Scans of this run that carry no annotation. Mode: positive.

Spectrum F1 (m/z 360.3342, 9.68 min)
<m_z>96.9449 105.0690 106.0932 122.0932 142.0788 158.9597 185.1877 226.9464 227.9502 267.2616 289.1443 328.1978 332.8438 344.9788</m_z>
<rel_int>320 1000 343 497 371 863 223 457 274 280 269 246 240 223</rel_int>

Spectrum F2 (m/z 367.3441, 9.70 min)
<m_z>96.9233 117.0660 119.0805 121.0976 132.0903 145.0999 159.1180 172.1172 199.1433 202.1666 227.1725 262.2626 288.3156 365.3306</m_z>
<rel_int>647 606 1000 596 828 909 970 576 707 576 586 596 535 647</rel_int>

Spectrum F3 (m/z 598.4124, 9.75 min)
<m_z>158.9674 218.9183 221.9353 276.1586 336.7659 427.1500 430.9233 463.4428 471.2737 479.3097 502.8473 564.8524 580.4263 595.9044</m_z>
<rel_int>883 783 833 1000 1000 683 1000 650 717 750 650 783 683 783</rel_int>

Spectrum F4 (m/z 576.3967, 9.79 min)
<m_z>158.9621 188.1048 203.1456 220.9278 226.9522 235.0325 238.9051 275.1666 385.1743 477.7413 516.3428 565.8781 573.9036 574.3963</m_z>
<rel_int>713 545 545 653 921 535 564 653 505 564 485 604 812 1000</rel_int>

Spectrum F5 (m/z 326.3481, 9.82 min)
<m_z>123.9436 158.1467 172.1718 202.8735 243.8839 245.8866 251.8490 256.2619 258.2690 282.8798 286.3106 286.9077 309.3233 324.1319</m_z>
<rel_int>231 223 181 244 189 172 181 1000 256 206 773 244 197 172</rel_int>

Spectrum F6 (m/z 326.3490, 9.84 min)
<m_z>96.9310 135.1130 156.1318 172.1692 194.7745 249.9134 256.2614 257.2584 257.7422 266.2534 315.7588 324.3684</m_z>
<rel_int>123 113 103 113 120 89 1000 89 91 89 98 152</rel_int>

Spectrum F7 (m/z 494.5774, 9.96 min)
<m_z>90.9725 158.9648 226.9450 242.2862 242.9120 259.2367 270.3127 288.9257 328.8828 362.9237 381.2979 441.8521 447.3245 492.5489</m_z>
<rel_int>401 440 1000 325 312 325 363 542 351 351 363 376 382 644</rel_int>

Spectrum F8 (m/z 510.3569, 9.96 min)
<m_z>260.8896 276.8698 289.2318 325.2294 349.2007 372.1733 373.2184 376.8891 442.3292 442.8526 463.3150 464.3167 507.5664 508.5789</m_z>
<rel_int>67 63 74 63 70 135 68 72 84 63 79 89 64 1000</rel_int>

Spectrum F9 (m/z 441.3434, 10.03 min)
<m_z>213.1178 242.1376 246.0900 298.3083 306.8894 329.2408 330.9585 334.1671 345.2821 383.3300 398.8928 411.1534 438.2477 439.3382</m_z>
<rel_int>337 383 561 411 346 1000 411 411 374 374 421 617 570 393</rel_int>

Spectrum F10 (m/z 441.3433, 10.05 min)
<m_z>193.1281 226.9544 238.8961 245.0758 285.0263 291.0490 304.9006 306.8953 329.2546 362.7952 364.4348 388.3765 391.0562 438.4965</m_z>
<rel_int>933 983 833 750 1000 733 767 750 767 750 800 900 733 883</rel_int>

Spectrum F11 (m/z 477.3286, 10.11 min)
<m_z>256.3007 263.1285 297.8347 352.2915 360.8793 375.2010 437.3366 444.3069 455.2051 474.0725 474.2979 475.2303 475.3236 475.3853</m_z>
<rel_int>572 600 643 686 858 743 657 629 786 629 600 872 1000 615</rel_int>

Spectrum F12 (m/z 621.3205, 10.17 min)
<m_z>226.9521 311.2899 388.8627 460.2256 461.2279 488.2323 505.2216 517.2567 519.2477 533.2505 560.9884 561.2859 562.2798 584.8641</m_z>
<rel_int>250 349 218 234 270 222 218 310 274 298 222 1000 690 222</rel_int>

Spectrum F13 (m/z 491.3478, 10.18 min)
<m_z>121.0972 158.9621 218.9237 249.0713 270.2758 271.2944 281.8762 288.9251 311.1565 360.8905 419.2551 426.8900 488.8504 489.3038</m_z>
<rel_int>913 667 797 884 768 1000 710 681 797 681 696 652 841 739</rel_int>

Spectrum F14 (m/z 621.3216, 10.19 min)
<m_z>146.1168 447.2108 459.2161 460.2220 461.2322 505.2225 533.2545 546.2747 561.2841 562.2886 563.2896 589.2883 593.2783 594.2680</m_z>
<rel_int>331 156 269 279 202 134 184 139 1000 639 161 142 387 148</rel_int>

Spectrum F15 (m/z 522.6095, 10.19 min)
<m_z>121.0973 157.0808 174.9591 186.0280 202.0239 226.9473 250.0707 268.2968 270.3164 271.3188 320.8615 321.8712 439.2661 520.5853</m_z>
<rel_int>574 564 606 574 553 894 521 553 1000 840 521 521 553 734</rel_int>

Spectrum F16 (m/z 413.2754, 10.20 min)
<m_z>171.0142 226.9473 283.7542 301.1449 369.2226 371.1488 372.1895 410.4686 411.2943 411.3422 411.4715</m_z>
<rel_int>386 416 357 614 515 386 366 1000 396 357 742</rel_int>

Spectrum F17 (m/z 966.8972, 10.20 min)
<m_z>288.9171 494.4334 494.5650 495.2974 495.5688 496.3004 496.5691 505.2149 520.2627 536.3169 566.8948 570.3806 749.7907 963.5115</m_z>
<rel_int>114 67 1000 697 281 157 137 62 61 78 63 63 71 59</rel_int>

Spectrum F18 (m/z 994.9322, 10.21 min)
<m_z>107.0793 204.0403 242.9321 260.0255 452.3774 522.5938 523.5978 524.6012 547.5037 556.2424 699.7944 881.7369 895.9661 950.2328</m_z>
<rel_int>51 45 45 50 44 1000 332 112 49 47 55 47 48 45</rel_int>

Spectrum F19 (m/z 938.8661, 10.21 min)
<m_z>128.9545 226.9517 362.9317 394.8832 426.2820 430.9115 451.2309 466.4721 466.5333 467.5335 468.5312 496.3095 656.7968 873.1763</m_z>
<rel_int>83 149 105 87 105 97 92 136 1000 518 83 89 84 81</rel_int>

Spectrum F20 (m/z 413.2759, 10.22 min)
<m_z>109.1010 110.1033 121.0338 165.0470 170.2032 216.9202 239.1669 301.1381 345.2445 372.1580 410.4725 411.1042 411.3003 411.4702</m_z>
<rel_int>680 314 262 373 353 333 314 451 359 262 1000 288 405 621</rel_int>

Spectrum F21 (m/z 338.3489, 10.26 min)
<m_z>109.1030 114.0899 123.1162 125.1252 142.1212 150.1371 177.1615 184.1648 226.2113 237.2162 240.2298 304.2982 321.3148 322.3156</m_z>
<rel_int>393 393 400 364 671 378 357 486 393 571 700 450 1000 550</rel_int>

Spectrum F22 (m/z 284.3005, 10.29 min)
<m_z>97.9230 109.1196 112.0245 147.0800 169.1607 186.1038 205.0535 259.0794 264.8326 265.0982 266.2824 268.1825 282.2944 282.3208</m_z>
<rel_int>803 697 758 576 606 682 606 591 879 848 1000 712 652 561</rel_int>

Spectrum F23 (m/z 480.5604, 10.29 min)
<m_z>188.0475 228.2682 254.2899 299.1930 323.0432 343.1394 371.1791 373.0912 441.2896 441.3352 442.2953 465.3719 478.2286 478.5525</m_z>
<rel_int>887 677 774 887 806 742 806 887 1000 726 951 774 790 710</rel_int>

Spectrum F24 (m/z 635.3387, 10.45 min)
<m_z>158.9642 226.9506 362.9230 430.9123 461.2314 462.2313 473.2292 533.2536 561.2847 562.2883 563.2985 569.3781 607.2885 633.4163</m_z>
<rel_int>186 469 523 314 234 213 202 209 1000 558 532 249 267 171</rel_int>

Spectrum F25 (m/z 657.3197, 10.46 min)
<m_z>158.9622 252.8749 320.8606 380.7345 399.8506 405.2374 469.2013 518.3215 524.8292 539.2409 547.1732 585.2791 586.2827 653.4753</m_z>
<rel_int>468 1000 429 409 338 318 351 403 357 390 331 396 383 455</rel_int>

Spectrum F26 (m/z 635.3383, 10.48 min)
<m_z>158.9619 226.9484 362.9233 430.9143 460.2207 461.2261 462.2374 533.2501 561.2854 562.2870 563.3036 564.3048 607.2913 633.4201</m_z>
<rel_int>239 321 328 222 122 186 153 228 1000 287 404 122 150 104</rel_int>

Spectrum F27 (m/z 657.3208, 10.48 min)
<m_z>187.1483 209.1382 226.9511 228.9609 235.1336 252.8757 301.1833 353.7992 386.8252 456.8400 465.2226 494.5801 526.4009 585.2827</m_z>
<rel_int>375 412 405 360 412 1000 426 375 448 412 405 382 368 588</rel_int>

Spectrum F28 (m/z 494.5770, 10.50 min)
<m_z>158.9675 226.9057 226.9521 240.2797 268.2972 288.9160 294.9366 362.9240 447.7799 452.5052 457.3403 471.7882 474.2556 492.5513</m_z>
<rel_int>245 197 1000 193 215 378 206 309 210 197 206 219 330 412</rel_int>

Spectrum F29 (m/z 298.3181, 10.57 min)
<m_z>184.8881 185.8866 186.8818 215.8871 240.2337 251.1963 252.8728 258.2448 261.8749 273.1404 283.9226 296.2883</m_z>
<rel_int>1000 561 523 374 393 439 495 467 346 318 327 355</rel_int>

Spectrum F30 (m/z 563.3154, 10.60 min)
<m_z>158.9619 226.9515 362.9220 430.9142 435.2509 447.2154 462.2376 507.2809 508.2756 535.2659 535.3030 536.3072 561.2828 561.3947</m_z>
<rel_int>455 1000 848 422 476 444 267 321 408 422 585 614 328 339</rel_int>

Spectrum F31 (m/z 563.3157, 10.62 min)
<m_z>158.9631 226.9500 294.9421 362.9230 430.9131 435.2492 447.2161 448.2195 461.2304 475.2452 534.2631 535.2665 535.3048 536.3065</m_z>
<rel_int>282 879 484 1000 442 971 424 316 592 295 608 642 995 413</rel_int>

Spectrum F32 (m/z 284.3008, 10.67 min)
<m_z>109.1011 127.1147 151.1610 199.1630 215.8868 240.8136 241.1257 260.8706 263.8882 267.2809 268.2906 282.7964</m_z>
<rel_int>984 667 587 1000 698 921 714 667 556 635 571 556</rel_int>

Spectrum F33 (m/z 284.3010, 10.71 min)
<m_z>129.1398 160.9432 236.9863 245.8739 264.0591 266.2831 267.1015 282.2739</m_z>
<rel_int>818 872 818 836 1000 709 746 909</rel_int>

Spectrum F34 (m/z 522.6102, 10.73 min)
<m_z>184.8873 185.8865 226.9504 252.8718 270.3153 320.8629 349.2866 388.8525 519.4258 519.8035 520.1836 520.3209 520.3527 520.5822</m_z>
<rel_int>783 263 258 364 1000 384 354 530 247 263 258 268 288 757</rel_int>

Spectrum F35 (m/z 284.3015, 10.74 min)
<m_z>110.9945 130.9486 206.0264 237.0964 245.8737 254.8613 261.8867 266.2757 268.2997 269.3080 282.0670 282.2202</m_z>
<rel_int>766 1000 672 766 563 953 594 703 625 734 469 594</rel_int>

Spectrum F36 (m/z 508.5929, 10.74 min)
<m_z>226.9595 242.2854 256.2970 256.8894 271.9732 273.7980 284.3011 284.3508 285.2953 308.8994 372.1496 441.2946 463.3215 493.5656</m_z>
<rel_int>873 492 1000 424 407 475 492 517 466 560 432 695 432 390</rel_int>

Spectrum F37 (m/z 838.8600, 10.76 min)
<m_z>158.9637 226.9492 294.9479 362.9277 404.8319 430.9162 566.8875 569.5146 592.8275 634.8756 702.8560 750.0670 768.7974 770.8462</m_z>
<rel_int>232 1000 83 130 83 160 290 96 91 87 228 88 90 95</rel_int>

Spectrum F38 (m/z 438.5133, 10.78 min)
<m_z>186.8919 204.1110 214.2515 226.9528 242.2880 252.8745 268.9651 361.3402 370.3510 371.1592 371.8194 372.1670 406.2148 436.4737</m_z>
<rel_int>575 596 543 543 1000 596 607 617 564 884 522 458 468 479</rel_int>

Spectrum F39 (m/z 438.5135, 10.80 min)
<m_z>158.9570 184.8947 214.2495 238.9019 242.2793 243.2841 284.8210 291.1572 322.8662 371.1638 402.2495 406.2271 430.2603 436.2424</m_z>
<rel_int>467 543 419 390 686 448 524 400 495 1000 562 390 390 400</rel_int>

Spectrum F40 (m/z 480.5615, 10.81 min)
<m_z>226.9470 256.3032 293.8941 310.3424 321.0679 370.7765 439.1321 441.2926 442.2906 450.9429 474.6747 477.3246 477.4888 478.5259</m_z>
<rel_int>190 210 243 219 167 210 295 1000 295 233 167 138 186 233</rel_int>

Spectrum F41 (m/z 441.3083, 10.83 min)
<m_z>180.0876 186.2179 207.0220 226.9528 262.8929 263.1220 306.8904 371.1510 373.1480 403.3603 438.5018 439.1491 439.2812 439.5035</m_z>
<rel_int>44 35 46 46 64 40 66 37 37 40 880 41 49 1000</rel_int>

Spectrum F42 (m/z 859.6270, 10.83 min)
<m_z>177.1117 226.9525 242.9212 320.8633 329.2544 375.2434 438.5046 439.5015 441.2965 442.3005 443.3341 447.9179 540.8270 728.7798</m_z>
<rel_int>116 239 156 230 110 110 214 114 1000 322 120 120 122 125</rel_int>

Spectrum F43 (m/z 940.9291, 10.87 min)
<m_z>173.1187 200.9646 294.9398 362.9267 430.9156 520.1724 520.5797 522.5958 523.6001 524.6070 566.8808 668.5095 804.2704 857.4922</m_z>
<rel_int>134 128 111 212 164 113 118 1000 397 214 135 141 116 113</rel_int>

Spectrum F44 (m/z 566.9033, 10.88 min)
<m_z>90.9764 158.9625 226.9519 227.9519 284.2913 294.9390 313.2638 351.9450 362.9247 430.9143 447.2326 498.7094 564.6338 564.8384</m_z>
<rel_int>142 362 1000 179 86 272 95 111 484 407 95 93 88 90</rel_int>

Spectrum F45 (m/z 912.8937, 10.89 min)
<m_z>200.9592 207.1255 226.9548 243.9403 298.8702 336.9305 365.1356 436.7593 442.3048 494.5659 495.5795 496.5732 570.3754 597.4085</m_z>
<rel_int>81 89 320 137 90 87 83 80 83 1000 309 108 86 86</rel_int>

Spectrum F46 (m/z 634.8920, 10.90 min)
<m_z>158.9627 182.0083 215.1274 226.9522 294.9361 333.1564 362.9261 363.9298 364.9253 430.9142 498.9014 499.9020 569.3807 631.4601</m_z>
<rel_int>538 110 112 818 280 116 1000 149 122 779 346 118 133 120</rel_int>

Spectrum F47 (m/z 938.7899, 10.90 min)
<m_z>158.9618 159.9629 226.9514 362.9277 430.9154 498.8924 522.5969 523.5984 524.6002 552.2188 770.8718 802.7427 856.7768 893.6280</m_z>
<rel_int>157 111 570 170 221 153 1000 404 190 107 111 118 107 135</rel_int>

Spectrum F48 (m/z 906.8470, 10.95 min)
<m_z>226.9498 362.9226 430.9164 441.2935 442.2954 443.3041 482.3203 494.5630 566.8885 634.8741 702.8541 705.6772 762.8121 770.8367</m_z>
<rel_int>830 310 187 1000 400 169 138 212 119 217 138 103 95 212</rel_int>

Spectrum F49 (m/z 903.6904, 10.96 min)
<m_z>158.9628 226.9511 294.9382 362.9239 430.9102 441.2946 442.3015 480.5454 481.5524 498.9005 566.8746 634.8781 702.8593 770.8460</m_z>
<rel_int>201 740 161 343 211 1000 470 148 213 161 152 339 132 313</rel_int>

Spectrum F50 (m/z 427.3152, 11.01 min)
<m_z>146.1210 158.9606 187.0719 189.0908 226.9496 253.2851 294.9396 296.3290 311.3000 312.8760 344.0178 361.2048 381.2046 425.4802</m_z>
<rel_int>98 137 100 86 1000 90 92 108 102 124 92 96 106 106</rel_int>

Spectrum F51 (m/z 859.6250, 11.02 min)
<m_z>196.0295 315.1462 362.9306 431.8976 438.5003 439.5086 441.2944 442.3077 443.2974 482.3237 498.9023 586.0981 660.8006 726.2502</m_z>
<rel_int>74 138 85 81 298 135 1000 342 180 88 75 77 121 87</rel_int>

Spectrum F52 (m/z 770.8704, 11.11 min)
<m_z>158.9617 226.9506 227.9520 228.9520 362.9246 370.8198 430.9130 441.3039 498.9014 499.9036 566.8823 634.8774 635.8755 692.7267</m_z>
<rel_int>170 1000 130 132 213 79 237 87 643 119 308 127 89 100</rel_int>

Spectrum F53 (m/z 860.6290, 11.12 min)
<m_z>226.9511 286.9352 320.8599 430.9111 438.5011 439.5049 441.2980 442.3007 443.3068 472.9202 494.5626 692.6587 757.5839 792.7360</m_z>
<rel_int>301 86 112 82 337 169 1000 163 99 97 260 88 119 80</rel_int>

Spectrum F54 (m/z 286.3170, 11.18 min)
<m_z>158.9648 159.0602 192.8710 212.8763 216.9231 261.8969 263.8945 269.1779 279.9052 283.2382 284.2927 284.3358</m_z>
<rel_int>272 316 323 368 382 419 316 279 301 353 301 1000</rel_int>

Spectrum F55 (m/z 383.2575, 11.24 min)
<m_z>149.0180 172.1176 219.1014 245.1315 247.1320 271.1514 315.2093 317.2040 340.3532 342.2206 343.2209 344.2191 345.2237 383.2628</m_z>
<rel_int>82 98 84 120 134 91 201 120 90 1000 268 233 134 120</rel_int>

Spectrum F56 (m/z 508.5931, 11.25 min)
<m_z>146.1092 184.8871 219.0979 240.9990 242.2861 256.2715 270.3158 371.1585 388.8439 424.2385 441.3043 465.4974 506.3838 506.5634</m_z>
<rel_int>600 653 653 573 520 933 547 987 653 560 987 533 813 1000</rel_int>

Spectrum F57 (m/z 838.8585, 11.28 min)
<m_z>158.9619 226.9514 247.0614 329.2400 362.9286 366.7979 430.9095 498.8948 566.8908 634.8731 702.8598 759.2978 770.8635 783.8102</m_z>
<rel_int>148 1000 113 90 258 92 102 230 386 186 243 94 143 105</rel_int>

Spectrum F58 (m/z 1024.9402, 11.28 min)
<m_z>216.9130 226.9497 362.9259 437.1911 441.2956 494.5632 495.5695 496.5715 497.5648 594.8074 686.6985 949.2510 950.9688 1021.7164</m_z>
<rel_int>46 158 58 54 46 1000 418 60 49 54 47 52 52 47</rel_int>

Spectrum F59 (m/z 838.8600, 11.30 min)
<m_z>158.9638 226.9505 308.2948 430.9136 494.5667 566.8828 567.9073 629.5908 634.8704 643.2730 687.3034 702.8574 704.8724 784.3115</m_z>
<rel_int>98 1000 75 313 70 387 106 73 201 77 72 175 89 88</rel_int>

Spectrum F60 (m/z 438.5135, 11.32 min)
<m_z>132.9791 173.0268 185.8813 234.8952 242.2764 249.0958 284.2910 293.1748 315.1683 371.1539 372.9606 376.2735 402.6650 411.2048</m_z>
<rel_int>545 567 578 556 966 522 545 478 467 1000 511 556 489 467</rel_int>

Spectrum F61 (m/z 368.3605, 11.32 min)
<m_z>184.8922 252.8774 258.8873 269.2985 282.3138 283.3177 299.1139 306.9090 308.3327 309.3272 326.3405 327.3479 352.3550 353.3607</m_z>
<rel_int>104 75 75 79 1000 143 72 75 232 72 359 279 80 75</rel_int>

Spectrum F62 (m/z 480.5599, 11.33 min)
<m_z>106.9495 158.9633 178.9995 243.9397 256.2935 276.9491 277.1810 305.1368 413.3021 439.0908 441.2968 442.1960 442.3104 477.3500</m_z>
<rel_int>179 375 196 153 179 163 176 179 153 226 1000 149 262 186</rel_int>

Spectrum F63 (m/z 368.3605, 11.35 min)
<m_z>225.1429 252.8791 268.2936 282.3134 283.3181 284.3217 298.3022 308.3303 309.3298 324.3211 326.3409 327.3424 328.3524 352.4113</m_z>
<rel_int>74 78 79 1000 546 88 77 203 197 138 603 206 70 72</rel_int>

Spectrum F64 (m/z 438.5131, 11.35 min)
<m_z>162.0638 185.8868 186.2153 214.2511 233.1112 254.8777 275.0811 284.2934 286.3113 305.8188 346.7809 349.1570 367.4388 371.1678</m_z>
<rel_int>557 455 477 1000 591 500 500 489 511 534 602 511 647 932</rel_int>

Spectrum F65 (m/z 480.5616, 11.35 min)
<m_z>106.9517 157.0035 243.9492 256.2636 278.3189 282.2809 312.0773 364.9479 372.3192 441.2944 442.2945 444.1100 449.5119 478.7690</m_z>
<rel_int>185 251 303 223 199 223 218 213 213 1000 322 237 261 194</rel_int>

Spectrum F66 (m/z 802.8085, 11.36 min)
<m_z>158.9611 226.9503 227.9582 362.9252 430.9115 431.9078 495.6868 498.8984 526.8388 566.8810 635.4143 642.5721 647.7386 732.1185</m_z>
<rel_int>175 1000 124 250 291 115 122 183 113 208 95 95 115 136</rel_int>

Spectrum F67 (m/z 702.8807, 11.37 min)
<m_z>158.9621 226.9492 279.8820 294.9370 362.9289 430.9127 431.9139 494.5654 498.9010 566.8896 569.3788 634.8797 700.4497 700.5236</m_z>
<rel_int>234 822 82 97 337 1000 91 95 215 164 90 75 90 103</rel_int>

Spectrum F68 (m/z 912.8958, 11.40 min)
<m_z>158.9644 158.9827 226.9511 294.7351 310.9327 312.2678 364.9258 367.1229 430.9125 494.5654 495.5688 592.8375 613.5159 709.7664</m_z>
<rel_int>91 127 185 86 87 92 112 89 108 1000 592 87 92 113</rel_int>

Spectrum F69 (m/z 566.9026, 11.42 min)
<m_z>158.9631 226.9509 235.1432 263.1344 294.9397 295.9394 362.9247 363.9341 430.9125 431.9182 457.2559 498.9002 520.5776 564.6136</m_z>
<rel_int>623 1000 110 106 460 159 998 182 792 227 146 151 116 201</rel_int>

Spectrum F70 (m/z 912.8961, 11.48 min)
<m_z>200.9472 226.9487 270.9763 362.9146 404.9124 430.8976 430.9458 437.1365 466.2393 494.5626 495.5668 496.5657 522.5638 910.6142</m_z>
<rel_int>94 226 116 89 91 126 87 91 91 1000 482 158 100 125</rel_int>

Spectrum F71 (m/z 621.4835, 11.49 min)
<m_z>170.0164 198.0550 211.0558 226.9532 241.0948 311.2888 323.1798 340.3551 407.2704 408.2725 439.1040 488.7736 603.4590 619.4448</m_z>
<rel_int>371 448 553 420 378 483 658 539 615 741 392 608 636 1000</rel_int>

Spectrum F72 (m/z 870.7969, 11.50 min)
<m_z>158.9652 226.9502 305.1790 352.8340 430.9134 438.5095 523.6144 566.8884 634.8721 702.8509 737.3469 866.6144 867.6023 868.5690</m_z>
<rel_int>241 1000 116 116 592 144 118 198 308 139 128 159 132 139</rel_int>

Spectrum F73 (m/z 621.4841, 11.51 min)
<m_z>181.0536 198.0525 205.1168 211.0582 226.9554 264.1504 335.2777 336.2514 340.3487 362.9331 377.2636 407.2813 492.3362 603.4572</m_z>
<rel_int>413 433 371 713 979 378 392 378 392 483 447 1000 413 455</rel_int>

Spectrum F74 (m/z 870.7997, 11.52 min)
<m_z>134.9989 158.9640 226.9499 252.1497 270.9741 322.8582 362.9259 430.9124 498.8907 566.8913 568.8903 734.8113 867.5459 868.5701</m_z>
<rel_int>105 131 1000 112 98 100 174 471 97 114 114 95 183 157</rel_int>

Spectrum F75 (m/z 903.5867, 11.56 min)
<m_z>158.9644 226.9510 294.9324 362.9272 430.9152 498.9099 565.2371 566.2445 607.2628 625.2634 634.8803 702.8652 703.8856 770.8534</m_z>
<rel_int>187 1000 128 181 108 175 133 118 118 214 208 135 93 261</rel_int>

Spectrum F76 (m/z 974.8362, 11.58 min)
<m_z>158.9605 226.9507 294.9456 362.9240 430.9211 498.9126 566.8867 574.0472 634.8701 703.5134 703.8588 838.8303 839.8526 905.7701</m_z>
<rel_int>116 1000 111 384 129 162 201 98 160 118 155 211 103 105</rel_int>

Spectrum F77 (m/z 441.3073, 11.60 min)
<m_z>119.0818 242.2762 243.2965 308.2632 315.1575 371.1606 372.1616 414.1479 437.2240 438.2563 438.5018 439.1363 439.1947 439.5073</m_z>
<rel_int>104 85 96 96 96 146 87 96 114 104 1000 146 85 899</rel_int>

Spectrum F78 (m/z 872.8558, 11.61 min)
<m_z>158.9618 226.9485 242.9210 264.9265 362.9229 430.9142 494.5664 498.9066 559.3536 566.8842 838.8320 868.5764 870.7167 872.8578</m_z>
<rel_int>143 1000 154 115 293 408 200 169 124 197 141 119 121 117</rel_int>

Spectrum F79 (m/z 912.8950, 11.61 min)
<m_z>226.9504 245.1877 268.8575 349.2421 362.9235 448.8069 475.3167 494.5607 495.5638 496.5715 566.8300 790.2811 812.7974 843.2997</m_z>
<rel_int>290 96 94 103 96 100 89 1000 561 110 94 101 119 91</rel_int>

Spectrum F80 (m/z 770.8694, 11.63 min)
<m_z>158.9634 226.9497 227.9511 362.9255 430.9088 498.9008 556.7972 566.8871 567.8980 634.8761 635.1827 702.8635 705.5302 736.9904</m_z>
<rel_int>265 1000 88 182 268 355 69 345 109 115 76 81 88 69</rel_int>

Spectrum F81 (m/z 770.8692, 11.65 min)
<m_z>158.9633 226.9504 227.9520 279.0007 294.9309 296.8987 362.9242 430.9109 446.8879 498.8993 566.8829 634.8731 685.4180 702.8549</m_z>
<rel_int>295 1000 125 80 208 84 143 214 87 515 420 166 80 80</rel_int>

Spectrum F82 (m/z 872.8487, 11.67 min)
<m_z>168.1456 226.9513 362.9282 430.9155 494.5771 498.9012 566.8838 596.8646 605.4867 634.8529 702.8594 703.8655 770.8556 837.5565</m_z>
<rel_int>142 835 1000 469 182 331 478 147 240 202 198 204 196 162</rel_int>

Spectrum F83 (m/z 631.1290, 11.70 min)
<m_z>158.9650 226.9510 269.1916 283.2121 294.9370 300.1795 362.9236 430.9158 496.8897 498.9007 558.8665 566.8846 581.0940 629.4014</m_z>
<rel_int>143 1000 77 87 188 81 598 752 77 192 80 90 89 75</rel_int>

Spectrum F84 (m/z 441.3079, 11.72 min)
<m_z>162.9087 226.9534 230.8862 243.2845 315.1474 347.7825 352.8338 370.9995 371.1613 397.4624 407.7215 438.5018 438.7910 439.5026</m_z>
<rel_int>65 68 80 68 75 80 90 90 74 81 98 887 84 1000</rel_int>

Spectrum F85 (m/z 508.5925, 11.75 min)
<m_z>158.9696 254.2740 266.0777 374.9194 413.1926 437.7735 441.2928 441.9478 469.7917 489.8063 490.5195 505.2322 506.5637 506.9247</m_z>
<rel_int>594 378 369 378 387 397 1000 432 369 352 423 423 460 469</rel_int>

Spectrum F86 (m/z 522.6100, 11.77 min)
<m_z>182.8842 185.8922 199.0897 255.2877 268.2968 270.3103 271.3186 312.3163 347.0180 388.8433 442.2872 519.5682 520.4954 520.5738</m_z>
<rel_int>337 278 278 355 367 811 539 343 290 592 314 284 302 1000</rel_int>

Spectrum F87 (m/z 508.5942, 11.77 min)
<m_z>158.9622 226.9519 240.2700 256.2617 257.2695 279.1762 318.7969 385.9444 436.4715 468.4644 468.8824 505.3401 506.3741 506.5236</m_z>
<rel_int>405 414 387 405 505 414 495 477 396 423 396 514 414 1000</rel_int>

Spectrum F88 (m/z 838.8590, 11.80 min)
<m_z>135.0507 158.9617 226.9495 227.9533 362.9257 430.9119 494.5890 498.8943 566.8878 568.8897 634.8807 702.8604 703.9186 770.8518</m_z>
<rel_int>84 151 1000 133 126 184 107 176 397 107 97 418 90 87</rel_int>

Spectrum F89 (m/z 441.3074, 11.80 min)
<m_z>224.0484 226.9415 229.1687 305.0435 311.2906 371.1651 373.0112 396.4475 437.2792 438.2675 438.4988 439.2166 439.2709 439.5048</m_z>
<rel_int>77 81 100 72 83 95 81 90 120 107 1000 65 63 424</rel_int>

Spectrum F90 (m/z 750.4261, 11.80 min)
<m_z>226.9517 494.5662 693.3483 695.3519 702.8417 709.3802 710.3847 711.3773 711.4933 712.3802 713.3867 746.8423 747.8527 748.8465</m_z>
<rel_int>51 50 54 33 31 1000 450 454 35 231 52 58 33 35</rel_int>

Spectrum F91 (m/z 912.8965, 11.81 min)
<m_z>205.1223 226.9486 227.9561 244.9141 362.9293 404.9294 430.9059 447.9059 494.5607 495.5647 496.5769 524.8292 575.2592 650.8330</m_z>
<rel_int>107 296 105 114 354 136 129 167 1000 488 174 116 172 107</rel_int>

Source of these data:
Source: Cyanobacteria
Acquired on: maXis
Preparation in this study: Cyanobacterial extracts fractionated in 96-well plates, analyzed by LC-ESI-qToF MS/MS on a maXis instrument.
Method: LC-ESI-qToF MS/MS, maXis
Title: Cyanobacteria
